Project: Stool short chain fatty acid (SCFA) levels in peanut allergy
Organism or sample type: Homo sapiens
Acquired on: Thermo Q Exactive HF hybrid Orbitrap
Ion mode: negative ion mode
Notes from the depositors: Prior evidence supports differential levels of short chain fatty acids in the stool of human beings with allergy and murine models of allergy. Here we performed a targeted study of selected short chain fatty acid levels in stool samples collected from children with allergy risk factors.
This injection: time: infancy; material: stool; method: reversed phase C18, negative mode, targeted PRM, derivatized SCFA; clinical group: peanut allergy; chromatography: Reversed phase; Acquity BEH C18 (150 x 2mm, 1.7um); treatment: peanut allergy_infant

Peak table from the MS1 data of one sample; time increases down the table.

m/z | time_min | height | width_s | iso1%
199.0019 | 5.09 | 6.1e3 | 6 | -
238.8707 | 5.09 | 5.5e3 | 8 | -
334.1159 | 5.09 | 2.4e4 | 4 | -
356.9242 | 5.09 | 6.0e3 | 6 | -
189.0762 | 5.09 | 5.9e3 | 6 | -
189.8884 | 5.09 | 5.6e3 | 2 | -
239.8964 | 5.10 | 5.8e3 | 3 | -
177.8440 | 5.10 | 6.3e3 | 3 | -
296.8903 | 5.11 | 1.0e4 | 34 | -
160.9146 | 5.11 | 9.6e3 | 4 | -
254.9057 | 5.11 | 6.6e3 | 8 | -
172.8671 | 5.11 | 6.2e3 | 14 | -
319.9837 | 5.11 | 6.1e3 | 8 | -
174.9962 | 5.11 | 1.6e4 | 8 | -
235.9905 | 5.11 | 1.4e4 | 16 | -
259.8162 | 5.11 | 1.1e4 | 5 | -
292.8704 | 5.11 | 8.1e3 | 10 | -
172.8294 | 5.11 | 8.1e3 | 6 | -
180.8127 | 5.11 | 7.3e3 | 2 | -
173.8283 | 5.11 | 7.1e3 | 4 | -
359.8527 | 5.11 | 6.2e3 | 3 | -
168.9194 | 5.11 | 5.9e3 | 9 | -
227.0534 | 5.11 | 5.7e3 | 6 | -
373.9054 | 5.11 | 5.5e3 | 2 | -
178.8147 | 5.11 | 2.3e4 | 42 | -
171.8312 | 5.11 | 1.5e4 | 5 | -
350.1472 | 5.11 | 1.1e4 | 3 | -
213.8728 | 5.11 | 9.6e3 | 9 | -
400.9096 | 5.11 | 8.5e3 | 5 | -
243.9560 | 5.11 | 7.6e3 | 11 | -
360.8579 | 5.11 | 6.8e3 | 1 | -
202.9179 | 5.11 | 6.0e3 | 12 | -
168.9480 | 5.12 | 1.0e4 | 3 | -
171.9404 | 5.12 | 5.6e3 | 3 | -
159.8592 | 5.12 | 5.5e3 | 2 | -
219.8451 | 5.13 | 7.4e3 | 14 | -
298.8875 | 5.13 | 6.3e3 | 2 | -
303.9321 | 5.13 | 6.1e3 | 2 | -
257.0489 | 5.13 | 6.0e3 | 3 | -
244.8974 | 5.13 | 7.2e3 | 6 | -
376.9040 | 5.13 | 6.6e3 | 18 | -
164.8353 | 5.13 | 6.4e3 | 3 | -
202.9604 | 5.13 | 5.5e3 | 6 | -
235.8617 | 5.14 | 1.3e4 | 4 | -
166.9070 | 5.14 | 5.8e3 | 2 | -
232.7638 | 5.14 | 3.1e4 | 44 | -
230.7661 | 5.14 | 2.4e4 | 22 | -
234.7613 | 5.14 | 2.2e4 | 29 | -
391.0875 | 5.14 | 1.3e4 | 3 | -
236.7588 | 5.15 | 7.6e3 | 13 | -
224.8826 | 5.15 | 6.5e3 | 3 | -
193.9316 | 5.15 | 5.9e3 | 4 | -
173.1176 | 5.15 | 5.6e3 | 3 | -
199.0019 | 5.15 | 5.7e3 | 2 | -
174.9141 | 5.16 | 1.4e4 | 9 | -
297.1093 | 5.16 | 8.3e3 | 3 | -
246.9235 | 5.16 | 6.8e3 | 5 | -
257.1031 | 5.16 | 7.5e3 | 2 | -
207.0658 | 5.17 | 2.0e4 | 3 | -
180.9298 | 5.17 | 1.1e4 | 5 | -
157.0861 | 5.17 | 7.8e3 | 2 | -
280.0576 | 5.17 | 7.8e3 | 3 | -
451.0252 | 5.17 | 2.4e4 | 4 | -
180.9229 | 5.17 | 1.6e4 | 21 | -
484.0313 | 5.17 | 1.3e4 | 4 | -
363.9648 | 5.17 | 1.3e4 | 5 | -
473.9931 | 5.17 | 1.2e4 | 2 | -
168.9478 | 5.17 | 9.4e3 | 2 | -
201.9318 | 5.17 | 8.9e3 | 21 | -
432.9914 | 5.18 | 2.8e4 | 3 | -
445.0467 | 5.18 | 2.3e4 | 4 | -
424.9916 | 5.18 | 1.6e4 | 2 | -
402.9966 | 5.18 | 1.5e4 | 3 | -
459.0095 | 5.18 | 1.5e4 | 4 | -
410.0268 | 5.18 | 1.3e4 | 4 | -
485.0044 | 5.18 | 1.2e4 | 4 | -
440.9960 | 5.18 | 1.1e4 | 3 | -
454.0069 | 5.18 | 1.0e4 | 4 | -
440.9872 | 5.18 | 6.4e3 | 3 | -
362.0494 | 5.19 | 2.6e4 | 3 | -
399.9694 | 5.19 | 2.3e4 | 4 | -
419.0144 | 5.19 | 2.1e4 | 4 | -
415.0277 | 5.19 | 1.7e4 | 3 | -
421.0362 | 5.19 | 1.5e4 | 4 | -
354.9753 | 5.19 | 1.3e4 | 4 | -
478.0143 | 5.19 | 1.2e4 | 3 | -
446.9835 | 5.19 | 9.6e3 | 3 | -
437.9857 | 5.19 | 8.5e3 | 4 | -
269.0491 | 5.19 | 8.3e3 | 12 | -
322.0349 | 5.19 | 8.2e3 | 3 | -
347.0310 | 5.19 | 8.0e3 | 3 | -
443.0801 | 5.19 | 6.7e3 | 4 | -
457.9839 | 5.19 | 3.1e4 | 4 | -
363.0037 | 5.19 | 3.0e4 | 4 | -
465.9598 | 5.19 | 2.7e4 | 4 | -
347.0401 | 5.19 | 2.6e4 | 3 | -
371.0058 | 5.19 | 2.2e4 | 4 | -
366.9993 | 5.19 | 1.8e4 | 4 | -
380.0064 | 5.19 | 1.6e4 | 3 | -
385.0049 | 5.19 | 1.4e4 | 4 | -
